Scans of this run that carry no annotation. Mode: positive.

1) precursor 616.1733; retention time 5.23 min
peak_list <- data.frame(peak_mz = c(184.074, 557.166, 590.456, 608.464, 616.178),
  i = c(16, 3, 11, 100, 28))

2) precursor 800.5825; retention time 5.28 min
peak_list <- data.frame(peak_mz = c(184.073, 540.474, 664.467, 723.538, 800.575),
  i = c(13, 25, 25, 62, 100))

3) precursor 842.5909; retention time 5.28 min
peak_list <- data.frame(peak_mz = c(184.072, 622.406, 659.466, 662.439, 723.537, 783.455, 800.565, 824.579, 842.591),
  i = c(13, 1, 1, 1, 1, 2, 18, 7, 100))

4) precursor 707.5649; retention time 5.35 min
peak_list <- data.frame(peak_mz = c(149.025, 165.091, 166.095, 184.075, 383.332, 447.349, 447.365, 524.502, 648.499, 707.566),
  i = c(3, 4, 3, 3, 4, 2, 4, 11, 19, 100))

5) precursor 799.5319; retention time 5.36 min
peak_list <- data.frame(peak_mz = c(184.074, 217.160, 219.174, 391.282, 392.290, 444.214, 739.521, 772.548, 778.535, 799.531),
  i = c(8, 2, 6, 6, 6, 3, 8, 32, 27, 100))

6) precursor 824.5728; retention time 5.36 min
peak_list <- data.frame(peak_mz = c(184.073, 392.287, 444.222, 765.440, 765.492, 772.547, 778.534, 799.528, 806.570, 824.579),
  i = c(13, 2, 1, 2, 1, 4, 4, 31, 11, 100))

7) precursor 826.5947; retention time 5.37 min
peak_list <- data.frame(peak_mz = c(184.073, 436.341, 799.531, 806.567, 808.584, 824.514, 824.578, 826.590),
  i = c(31, 6, 7, 15, 63, 41, 90, 100))

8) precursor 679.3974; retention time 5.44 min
peak_list <- data.frame(peak_mz = c(59.062, 340.357, 415.179, 621.345, 666.375),
  i = c(13, 19, 4, 100, 24))

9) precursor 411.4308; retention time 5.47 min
peak_list <- data.frame(peak_mz = c(115.077, 259.191, 352.363, 368.268, 368.388, 371.232, 371.308, 388.355, 394.357, 411.431),
  i = c(4, 4, 3, 3, 12, 5, 6, 100, 3, 22))

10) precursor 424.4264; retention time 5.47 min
peak_list <- data.frame(peak_mz = c(59.062, 239.146, 368.388, 368.427, 388.356, 407.384, 411.284, 411.370, 411.431, 424.427),
  i = c(100, 25, 21, 11, 79, 12, 14, 18, 23, 16))

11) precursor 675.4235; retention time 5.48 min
peak_list <- data.frame(peak_mz = c(184.073, 469.364, 615.184, 616.177, 617.175, 653.137, 653.444, 653.541, 657.527, 675.421),
  i = c(10, 12, 1, 3, 1, 1, 11, 1, 1, 100))

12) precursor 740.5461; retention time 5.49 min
peak_list <- data.frame(peak_mz = c(88.112, 184.073, 671.546, 689.558, 740.545),
  i = c(3, 86, 3, 100, 35))

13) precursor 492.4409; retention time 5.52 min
peak_list <- data.frame(peak_mz = c(102.128, 149.023, 165.091, 289.180, 363.169, 429.373, 447.346, 475.295, 478.382, 492.439),
  i = c(25, 8, 10, 6, 9, 100, 43, 12, 28, 95))

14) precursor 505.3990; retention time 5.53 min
peak_list <- data.frame(peak_mz = c(59.063, 163.115, 165.091, 251.045, 363.171, 429.370, 447.350, 492.408, 492.438, 505.397),
  i = c(55, 9, 7, 10, 8, 100, 31, 42, 81, 28))

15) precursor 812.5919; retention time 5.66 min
peak_list <- data.frame(peak_mz = c(184.073, 370.175, 588.344, 754.538, 806.510, 812.589),
  i = c(10, 3, 3, 14, 100, 9))

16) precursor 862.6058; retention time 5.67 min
peak_list <- data.frame(peak_mz = c(184.073, 219.174, 804.554, 829.585, 862.609),
  i = c(8, 5, 61, 100, 14))

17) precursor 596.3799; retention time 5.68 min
peak_list <- data.frame(peak_mz = c(327.077, 369.355, 383.140, 439.202, 495.267, 551.329, 551.498, 596.384),
  i = c(32, 5, 32, 94, 54, 100, 6, 80))

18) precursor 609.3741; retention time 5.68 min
peak_list <- data.frame(peak_mz = c(59.062, 327.077, 383.138, 439.204, 495.265, 551.297, 551.328, 596.388, 596.485, 609.382),
  i = c(29, 11, 13, 57, 45, 7, 56, 36, 19, 100))

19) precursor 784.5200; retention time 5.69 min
peak_list <- data.frame(peak_mz = c(184.073, 219.174, 780.554),
  i = c(43, 45, 100))

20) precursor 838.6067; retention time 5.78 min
peak_list <- data.frame(peak_mz = c(184.073, 780.554, 830.569, 838.607),
  i = c(35, 100, 58, 22))

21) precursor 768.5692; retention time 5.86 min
peak_list <- data.frame(peak_mz = c(184.073, 579.526, 756.555),
  i = c(100, 5, 92))

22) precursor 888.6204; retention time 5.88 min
peak_list <- data.frame(peak_mz = c(184.073, 341.304, 342.309, 627.534, 628.538, 756.553, 830.570, 888.617),
  i = c(11, 5, 3, 13, 82, 15, 100, 16))

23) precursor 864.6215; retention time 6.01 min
peak_list <- data.frame(peak_mz = c(184.073, 782.569, 806.570, 864.622),
  i = c(11, 10, 100, 20))

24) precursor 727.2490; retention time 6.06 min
peak_list <- data.frame(peak_mz = c(184.074, 668.492, 706.539),
  i = c(70, 5, 100))

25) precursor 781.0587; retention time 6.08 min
peak_list <- data.frame(peak_mz = c(184.073, 573.489, 595.470, 719.463, 778.536),
  i = c(37, 5, 36, 30, 100))

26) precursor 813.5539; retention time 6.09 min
peak_list <- data.frame(peak_mz = c(184.073, 502.326, 627.534, 628.538, 630.517, 719.462, 754.513, 778.539, 780.552, 781.556),
  i = c(32, 10, 8, 22, 15, 10, 15, 32, 66, 100))

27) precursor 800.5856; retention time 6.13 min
peak_list <- data.frame(peak_mz = c(184.073, 794.568, 800.581),
  i = c(16, 100, 10))

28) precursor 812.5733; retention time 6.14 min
peak_list <- data.frame(peak_mz = c(184.072, 185.076, 186.076, 623.497, 627.531, 629.511, 753.505, 794.565, 800.580, 812.580),
  i = c(6, 2, 2, 3, 7, 5, 3, 20, 10, 100))

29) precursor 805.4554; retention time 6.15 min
peak_list <- data.frame(peak_mz = c(184.073, 770.569, 783.567),
  i = c(100, 65, 3))

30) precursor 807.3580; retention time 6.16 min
peak_list <- data.frame(peak_mz = c(86.097, 125.000, 184.073, 184.863, 184.960, 185.075, 804.987),
  i = c(4, 8, 100, 4, 6, 22, 19))

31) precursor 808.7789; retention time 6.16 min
peak_list <- data.frame(peak_mz = c(125.000, 184.073, 184.961, 185.076, 186.078, 805.985),
  i = c(6, 100, 4, 40, 21, 13))

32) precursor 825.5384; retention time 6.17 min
peak_list <- data.frame(peak_mz = c(184.073, 185.076, 186.077, 478.330, 550.328, 809.580),
  i = c(35, 12, 8, 7, 7, 100))

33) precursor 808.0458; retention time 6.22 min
peak_list <- data.frame(peak_mz = c(124.999, 184.073, 185.076, 186.077),
  i = c(4, 100, 20, 4))

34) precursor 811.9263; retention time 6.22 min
peak_list <- data.frame(peak_mz = c(184.073, 185.076, 186.077, 807.571, 808.570),
  i = c(67, 15, 5, 52, 100))

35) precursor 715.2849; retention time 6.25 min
peak_list <- data.frame(peak_mz = c(252.266, 264.267, 282.277, 490.496, 502.498, 504.514, 520.508, 538.515, 682.561, 700.573),
  i = c(4, 41, 4, 3, 11, 4, 45, 6, 100, 24))

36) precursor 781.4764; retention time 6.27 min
peak_list <- data.frame(peak_mz = c(184.073, 597.482, 598.487, 621.487, 721.476, 722.479, 745.476, 758.567, 759.570, 760.579),
  i = c(100, 4, 9, 3, 4, 12, 4, 21, 5, 3))

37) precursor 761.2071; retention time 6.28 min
peak_list <- data.frame(peak_mz = c(124.999, 184.073, 185.076, 186.077, 758.566),
  i = c(3, 100, 23, 13, 11))

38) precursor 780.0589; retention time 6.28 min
peak_list <- data.frame(peak_mz = c(184.073, 185.076, 186.078, 597.485, 721.475, 758.565, 759.570, 760.575, 761.577),
  i = c(72, 19, 12, 5, 5, 23, 39, 55, 100))

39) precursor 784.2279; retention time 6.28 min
peak_list <- data.frame(peak_mz = c(125.000, 184.073, 185.076, 186.078, 782.058, 782.567),
  i = c(4, 100, 25, 8, 4, 6))

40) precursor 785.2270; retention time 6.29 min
peak_list <- data.frame(peak_mz = c(184.074, 185.076, 186.078),
  i = c(100, 30, 16))

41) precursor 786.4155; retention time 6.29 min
peak_list <- data.frame(peak_mz = c(184.073, 185.076, 186.077, 187.080, 784.056, 784.575),
  i = c(100, 39, 33, 7, 3, 29))

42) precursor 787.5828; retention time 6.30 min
peak_list <- data.frame(peak_mz = c(124.999, 184.072, 185.076, 186.077, 187.080, 188.081, 758.560, 782.569, 785.575, 787.583),
  i = c(1, 26, 10, 13, 4, 1, 5, 6, 14, 100))

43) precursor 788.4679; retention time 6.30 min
peak_list <- data.frame(peak_mz = c(184.073, 185.076, 186.076, 758.568, 759.576, 770.584, 782.560, 783.573, 785.566, 786.577),
  i = c(41, 14, 17, 43, 16, 10, 30, 17, 8, 100))

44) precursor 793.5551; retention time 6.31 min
peak_list <- data.frame(peak_mz = c(184.072, 185.077, 758.574, 759.573, 760.565, 782.564, 783.572, 786.578, 787.580, 788.585),
  i = c(100, 10, 24, 17, 14, 44, 17, 12, 31, 34))

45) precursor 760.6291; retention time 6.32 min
peak_list <- data.frame(peak_mz = c(125.000, 184.074, 185.076, 186.078, 758.141),
  i = c(5, 100, 45, 23, 10))

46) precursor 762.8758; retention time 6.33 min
peak_list <- data.frame(peak_mz = c(125.000, 184.073, 185.076, 186.077, 187.081, 760.574),
  i = c(3, 100, 41, 32, 6, 49))

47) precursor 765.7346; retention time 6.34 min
peak_list <- data.frame(peak_mz = c(579.533, 580.537, 623.502, 624.506, 748.548),
  i = c(62, 47, 36, 100, 5))

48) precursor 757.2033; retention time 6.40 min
peak_list <- data.frame(peak_mz = c(184.073, 185.074),
  i = c(100, 5))

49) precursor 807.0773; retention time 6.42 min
peak_list <- data.frame(peak_mz = c(184.073, 185.076, 579.535, 623.500, 624.503, 747.493, 748.496, 784.584),
  i = c(100, 7, 15, 4, 3, 4, 4, 3))

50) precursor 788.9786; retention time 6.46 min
peak_list <- data.frame(peak_mz = c(125.000, 184.073, 185.076, 186.077, 522.357, 784.582),
  i = c(5, 100, 13, 12, 3, 64))

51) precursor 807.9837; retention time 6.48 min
peak_list <- data.frame(peak_mz = c(124.999, 184.073, 790.568, 805.994),
  i = c(3, 100, 4, 8))

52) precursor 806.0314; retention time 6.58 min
peak_list <- data.frame(peak_mz = c(184.073, 185.076, 623.499, 747.493, 784.583, 785.589, 786.589, 797.588),
  i = c(100, 6, 7, 9, 22, 23, 10, 68))

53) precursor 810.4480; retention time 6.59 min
peak_list <- data.frame(peak_mz = c(124.999, 184.073, 185.076, 186.077, 806.567, 807.996),
  i = c(4, 100, 28, 10, 3, 11))

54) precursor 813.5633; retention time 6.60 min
peak_list <- data.frame(peak_mz = c(184.073, 185.076, 186.077, 796.587, 808.584, 810.595),
  i = c(100, 28, 18, 6, 8, 86))

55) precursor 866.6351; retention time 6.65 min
peak_list <- data.frame(peak_mz = c(184.073, 734.573, 792.590, 808.586, 866.639),
  i = c(22, 4, 42, 100, 18))

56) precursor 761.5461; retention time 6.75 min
peak_list <- data.frame(peak_mz = c(86.097, 125.000, 184.073, 184.863, 184.959, 185.075, 496.338, 497.342, 759.149),
  i = c(4, 9, 100, 4, 8, 31, 3, 4, 20))

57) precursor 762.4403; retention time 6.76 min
peak_list <- data.frame(peak_mz = c(125.000, 184.073, 185.076, 186.078, 760.149),
  i = c(4, 100, 39, 18, 8))

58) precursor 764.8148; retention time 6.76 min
peak_list <- data.frame(peak_mz = c(184.073, 185.076, 186.078, 187.080, 579.534, 762.589),
  i = c(100, 42, 34, 7, 21, 57))

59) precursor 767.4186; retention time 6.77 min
peak_list <- data.frame(peak_mz = c(184.073, 185.075, 186.077, 579.535, 626.522, 764.595),
  i = c(16, 5, 5, 5, 15, 100))

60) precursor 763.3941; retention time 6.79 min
peak_list <- data.frame(peak_mz = c(184.074, 185.076, 186.077, 758.570, 761.147),
  i = c(100, 34, 23, 15, 5))

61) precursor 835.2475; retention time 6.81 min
peak_list <- data.frame(peak_mz = c(125.000, 184.073, 184.960, 185.075, 832.927),
  i = c(6, 100, 4, 17, 11))

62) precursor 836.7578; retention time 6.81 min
peak_list <- data.frame(peak_mz = c(124.999, 184.073, 185.076, 186.077, 833.927),
  i = c(4, 100, 38, 14, 11))

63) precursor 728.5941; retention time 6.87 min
peak_list <- data.frame(peak_mz = c(264.268, 282.279, 530.528, 548.539, 566.550, 587.533, 710.592, 728.602),
  i = c(46, 5, 14, 49, 6, 4, 100, 39))

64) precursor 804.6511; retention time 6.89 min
peak_list <- data.frame(peak_mz = c(184.072, 264.268, 606.560, 624.570, 642.579, 784.582, 785.587, 786.616, 787.596),
  i = c(12, 24, 10, 34, 6, 25, 49, 100, 3))

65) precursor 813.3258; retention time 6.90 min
peak_list <- data.frame(peak_mz = c(184.073, 185.076, 186.077, 811.002),
  i = c(100, 32, 19, 4))

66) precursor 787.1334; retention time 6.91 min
peak_list <- data.frame(peak_mz = c(125.000, 184.073, 184.961, 185.076, 784.078, 785.080),
  i = c(7, 100, 4, 14, 3, 6))

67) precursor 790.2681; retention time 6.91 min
peak_list <- data.frame(peak_mz = c(125.000, 184.074, 185.076, 186.077, 786.602, 787.604),
  i = c(5, 100, 22, 9, 11, 48))

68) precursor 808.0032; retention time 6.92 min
peak_list <- data.frame(peak_mz = c(184.073, 185.077, 186.078, 625.515, 749.509, 786.601, 787.605, 788.609, 789.611, 790.613),
  i = c(88, 10, 5, 8, 10, 77, 100, 35, 32, 69))

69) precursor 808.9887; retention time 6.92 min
peak_list <- data.frame(peak_mz = c(184.073, 185.076, 625.516, 626.520, 749.509, 750.511, 786.601, 787.603, 788.607, 789.613),
  i = c(100, 6, 16, 3, 16, 7, 46, 55, 28, 11))

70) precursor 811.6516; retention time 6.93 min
peak_list <- data.frame(peak_mz = c(86.098, 125.000, 184.073, 184.864, 184.960, 185.075, 525.373, 809.004),
  i = c(3, 8, 100, 3, 6, 30, 3, 20))

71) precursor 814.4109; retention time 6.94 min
peak_list <- data.frame(peak_mz = c(124.999, 184.073, 185.076, 186.078, 187.081, 812.609),
  i = c(3, 100, 39, 24, 3, 80))

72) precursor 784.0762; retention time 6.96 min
peak_list <- data.frame(peak_mz = c(184.073, 185.075),
  i = c(100, 5))

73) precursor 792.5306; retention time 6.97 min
peak_list <- data.frame(peak_mz = c(184.073, 651.535, 784.584),
  i = c(4, 100, 12))

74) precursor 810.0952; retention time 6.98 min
peak_list <- data.frame(peak_mz = c(125.000, 184.073, 184.960, 185.066, 524.371, 808.005),
  i = c(7, 100, 6, 3, 5, 16))

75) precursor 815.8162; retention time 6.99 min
peak_list <- data.frame(peak_mz = c(125.000, 184.073, 185.076, 186.078, 786.602, 810.599),
  i = c(4, 100, 13, 11, 4, 95))

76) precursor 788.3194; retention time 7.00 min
peak_list <- data.frame(peak_mz = c(125.000, 184.074, 185.076, 186.078, 786.081),
  i = c(4, 100, 35, 13, 8))

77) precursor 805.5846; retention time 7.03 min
peak_list <- data.frame(peak_mz = c(184.073, 185.076, 186.077, 502.327, 506.362, 603.532, 786.604, 787.623, 789.610, 805.574),
  i = c(25, 8, 6, 9, 8, 4, 3, 3, 100, 18))

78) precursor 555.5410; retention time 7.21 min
peak_list <- data.frame(peak_mz = c(264.267, 265.271, 266.275, 267.278, 284.286, 519.524, 535.525, 536.532, 537.532, 555.542),
  i = c(26, 53, 39, 9, 7, 7, 9, 39, 100, 17))

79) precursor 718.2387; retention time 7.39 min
peak_list <- data.frame(peak_mz = c(184.073, 279.115, 280.118, 281.120, 336.181, 607.321, 608.326),
  i = c(15, 3, 4, 5, 3, 4, 100))

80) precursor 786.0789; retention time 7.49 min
peak_list <- data.frame(peak_mz = c(184.074, 764.638, 782.569),
  i = c(100, 6, 24))

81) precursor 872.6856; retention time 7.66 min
peak_list <- data.frame(peak_mz = c(184.074, 677.552, 801.545, 802.634, 814.634, 860.616),
  i = c(15, 6, 7, 5, 100, 45))

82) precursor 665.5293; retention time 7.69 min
peak_list <- data.frame(peak_mz = c(439.204, 495.265, 496.271, 497.271, 551.327, 552.329, 553.334, 607.390, 609.398, 663.453),
  i = c(30, 100, 23, 28, 70, 14, 33, 60, 46, 90))

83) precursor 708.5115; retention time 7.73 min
peak_list <- data.frame(peak_mz = c(339.288, 495.268, 551.332, 601.519, 607.391, 625.522, 660.564, 663.453, 685.436, 708.512),
  i = c(6, 11, 14, 4, 28, 4, 5, 60, 60, 100))

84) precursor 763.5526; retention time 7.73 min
peak_list <- data.frame(peak_mz = c(184.072, 185.075, 495.266, 551.326, 607.390, 663.453, 685.436, 708.514, 750.559, 750.622),
  i = c(100, 14, 4, 4, 8, 17, 4, 14, 89, 21))

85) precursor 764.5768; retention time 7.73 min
peak_list <- data.frame(peak_mz = c(102.127, 184.073, 185.076, 186.076, 579.533, 663.451, 708.514, 750.558, 750.629, 762.598),
  i = c(9, 100, 18, 4, 29, 7, 4, 27, 6, 8))

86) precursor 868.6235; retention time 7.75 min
peak_list <- data.frame(peak_mz = c(184.073, 751.580, 760.579, 809.546, 810.601, 818.647, 868.623),
  i = c(13, 3, 10, 6, 100, 36, 51))

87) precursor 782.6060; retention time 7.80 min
peak_list <- data.frame(peak_mz = c(184.073, 641.588, 774.637, 782.599),
  i = c(10, 52, 23, 100))

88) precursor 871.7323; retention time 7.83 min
peak_list <- data.frame(peak_mz = c(184.073, 812.562, 813.685, 866.663, 871.735),
  i = c(20, 3, 100, 35, 13))

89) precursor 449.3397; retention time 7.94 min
peak_list <- data.frame(peak_mz = c(59.062, 149.023, 167.034, 279.161, 391.288, 449.343),
  i = c(11, 100, 8, 3, 15, 6))

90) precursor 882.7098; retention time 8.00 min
peak_list <- data.frame(peak_mz = c(184.073, 810.601, 822.566, 824.653, 868.671, 868.732, 882.704),
  i = c(12, 15, 7, 100, 14, 15, 20))

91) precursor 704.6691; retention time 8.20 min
peak_list <- data.frame(peak_mz = c(628.600, 646.614, 650.649, 668.594, 704.666),
  i = c(17, 4, 3, 100, 15))

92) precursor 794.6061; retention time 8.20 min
peak_list <- data.frame(peak_mz = c(184.073, 361.274, 434.343, 628.603, 646.620, 668.598, 668.659, 704.586, 704.664, 794.615),
  i = c(14, 4, 3, 12, 3, 60, 5, 5, 17, 100))

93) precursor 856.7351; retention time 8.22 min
peak_list <- data.frame(peak_mz = c(820.665, 856.726),
  i = c(100, 15))

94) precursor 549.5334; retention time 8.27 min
peak_list <- data.frame(peak_mz = c(107.049, 149.059, 150.062, 167.070, 168.073, 419.352, 420.357, 475.415, 476.419, 532.482),
  i = c(10, 33, 12, 18, 7, 22, 70, 15, 100, 14))

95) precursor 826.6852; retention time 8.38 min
peak_list <- data.frame(peak_mz = c(184.073, 776.655, 778.608, 801.682, 815.702),
  i = c(41, 12, 3, 100, 15))

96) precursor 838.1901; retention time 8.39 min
peak_list <- data.frame(peak_mz = c(184.073, 654.617, 655.619, 778.609, 779.613),
  i = c(3, 63, 9, 100, 23))

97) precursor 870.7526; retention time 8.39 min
peak_list <- data.frame(peak_mz = c(632.633, 654.618, 655.620, 778.608, 779.610, 794.690, 812.613, 837.682, 838.683, 870.750),
  i = c(4, 12, 8, 18, 14, 8, 4, 38, 54, 100))

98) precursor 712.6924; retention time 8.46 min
peak_list <- data.frame(peak_mz = c(59.063, 579.534, 619.524, 631.623, 654.639, 694.505, 694.536, 712.692),
  i = c(10, 100, 9, 11, 4, 3, 10, 58))

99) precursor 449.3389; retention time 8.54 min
peak_list <- data.frame(peak_mz = c(59.062, 149.024, 167.034, 219.054, 261.147, 279.090, 279.183, 391.287, 436.342, 449.338),
  i = c(100, 43, 11, 15, 5, 15, 4, 58, 48, 58))

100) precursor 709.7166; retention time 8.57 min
peak_list <- data.frame(peak_mz = c(88.112, 264.268, 579.531, 604.599, 612.604, 630.619, 648.626, 654.638, 693.605, 709.710),
  i = c(14, 36, 8, 10, 10, 100, 30, 41, 12, 58))

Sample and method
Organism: Mus musculus
Study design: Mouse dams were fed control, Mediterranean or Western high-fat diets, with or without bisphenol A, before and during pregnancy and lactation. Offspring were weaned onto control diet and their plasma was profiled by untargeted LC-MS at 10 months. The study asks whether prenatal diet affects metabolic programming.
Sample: time: 10 months; treatment: maternal control diet plus BPA; material: plasma
Title: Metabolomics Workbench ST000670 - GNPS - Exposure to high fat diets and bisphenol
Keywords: Metabolomics Workbench, ST000670, MS analysis
